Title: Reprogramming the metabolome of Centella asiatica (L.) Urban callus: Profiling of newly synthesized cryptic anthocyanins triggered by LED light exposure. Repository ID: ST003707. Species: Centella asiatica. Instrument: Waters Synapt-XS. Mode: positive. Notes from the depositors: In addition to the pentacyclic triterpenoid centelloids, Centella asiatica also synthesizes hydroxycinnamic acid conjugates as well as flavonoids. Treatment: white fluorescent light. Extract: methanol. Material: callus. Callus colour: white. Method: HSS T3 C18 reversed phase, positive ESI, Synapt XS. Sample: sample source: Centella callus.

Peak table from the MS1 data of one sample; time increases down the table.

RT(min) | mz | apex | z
9.97 | 457.205 | 3.5e2 | 1
9.97 | 505.160 | 2.4e2 | -
9.97 | 419.212 | 2.2e2 | -
9.97 | 401.213 | 4.0e2 | -
9.97 | 354.320 | 2.7e2 | -
9.97 | 207.083 | 2.1e2 | -
9.98 | 531.196 | 5.2e2 | 1
9.98 | 750.348 | 2.2e2 | 1
9.98 | 883.239 | 3.4e2 | -
9.99 | 720.339 | 5.7e2 | 1
9.99 | 224.147 | 2.5e2 | -
9.99 | 457.204 | 2.1e2 | -
10.00 | 231.099 | 2.5e2 | -
10.01 | 537.165 | 3.3e2 | 1
10.01 | 588.162 | 3.3e2 | -
10.01 | 535.169 | 3.0e2 | -
10.01 | 224.150 | 2.8e2 | -
10.01 | 553.334 | 2.8e2 | 1
10.01 | 535.146 | 2.8e2 | -
10.01 | 568.167 | 2.6e2 | -
10.02 | 691.324 | 2.7e2 | -
10.02 | 484.299 | 3.3e2 | -
10.02 | 462.313 | 2.8e2 | -
10.02 | 339.153 | 2.4e2 | -
10.02 | 389.191 | 2.2e2 | -
10.03 | 423.132 | 4.6e2 | -
10.03 | 812.420 | 2.1e2 | -
10.03 | 535.158 | 3.4e2 | 1
10.03 | 345.166 | 2.4e2 | -
10.04 | 617.216 | 4.8e2 | -
10.04 | 505.173 | 3.6e2 | -
10.04 | 325.135 | 3.6e2 | -
10.04 | 343.149 | 7.2e2 | 1
10.04 | 441.214 | 6.2e2 | 1
10.04 | 537.167 | 2.7e2 | -
10.04 | 341.190 | 2.4e2 | -
10.05 | 617.205 | 5.8e2 | -
10.05 | 452.292 | 4.0e2 | 1
10.05 | 861.363 | 2.2e2 | -
10.06 | 247.188 | 4.7e2 | -
10.06 | 660.257 | 3.2e2 | -
10.06 | 481.151 | 2.8e2 | -
10.07 | 720.334 | 3.9e2 | 1
10.07 | 659.257 | 7.0e2 | 1
10.07 | 353.171 | 4.1e2 | 1
10.07 | 655.321 | 3.4e2 | -
10.07 | 566.172 | 7.1e2 | 1
10.07 | 195.082 | 3.8e2 | -
10.07 | 354.311 | 2.3e2 | -
10.09 | 629.238 | 4.3e2 | 1
10.09 | 608.430 | 3.3e2 | -
10.09 | 533.243 | 3.2e2 | -
10.09 | 341.168 | 2.7e2 | -
10.09 | 690.311 | 2.4e2 | -
10.09 | 326.172 | 2.3e2 | -
10.09 | 365.217 | 5.9e2 | -
10.09 | 436.263 | 2.2e2 | -
10.09 | 533.199 | 2.1e2 | -
10.10 | 399.198 | 3.7e2 | 1
10.10 | 187.143 | 2.3e2 | -
10.10 | 812.421 | 2.2e2 | -
10.10 | 624.288 | 6.7e2 | 1
10.10 | 439.198 | 6.6e2 | -
10.10 | 434.243 | 5.8e2 | 1
10.10 | 656.310 | 5.1e2 | 1
10.10 | 629.252 | 4.2e2 | -
10.10 | 591.262 | 2.9e2 | 1
10.10 | 436.251 | 2.6e2 | -
10.11 | 434.239 | 6.3e2 | 1
10.11 | 661.270 | 4.1e2 | 1
10.11 | 224.149 | 2.8e2 | -
10.11 | 200.006 | 2.2e2 | -
10.11 | 551.155 | 3.9e2 | 1
10.11 | 548.173 | 4.6e2 | -
10.11 | 551.149 | 3.6e2 | -
10.12 | 620.266 | 2.7e2 | -
10.12 | 535.152 | 2.4e2 | -
10.12 | 565.165 | 4.2e2 | -
10.13 | 177.106 | 3.6e2 | -
10.13 | 371.177 | 3.0e2 | -
10.13 | 548.666 | 2.7e2 | -
10.13 | 163.088 | 2.5e2 | -
10.13 | 222.139 | 2.2e2 | -
10.13 | 882.428 | 2.2e2 | 1
10.13 | 221.138 | 5.7e2 | -
10.13 | 887.391 | 2.8e2 | 1
10.14 | 249.136 | 6.6e2 | -
10.14 | 631.256 | 4.0e2 | -
10.14 | 345.203 | 3.7e2 | -
10.14 | 371.192 | 3.3e2 | -
10.14 | 631.262 | 4.3e2 | -
10.14 | 705.238 | 2.1e2 | -
10.15 | 205.106 | 6.8e2 | 1
10.15 | 649.272 | 6.0e2 | 1
10.15 | 371.184 | 3.4e2 | 1
10.15 | 1355.513 | 2.4e2 | 1
10.15 | 728.355 | 2.2e2 | -
10.15 | 667.292 | 7.5e2 | -
10.15 | 667.280 | 7.0e2 | 1
10.15 | 1355.562 | 3.8e2 | 1
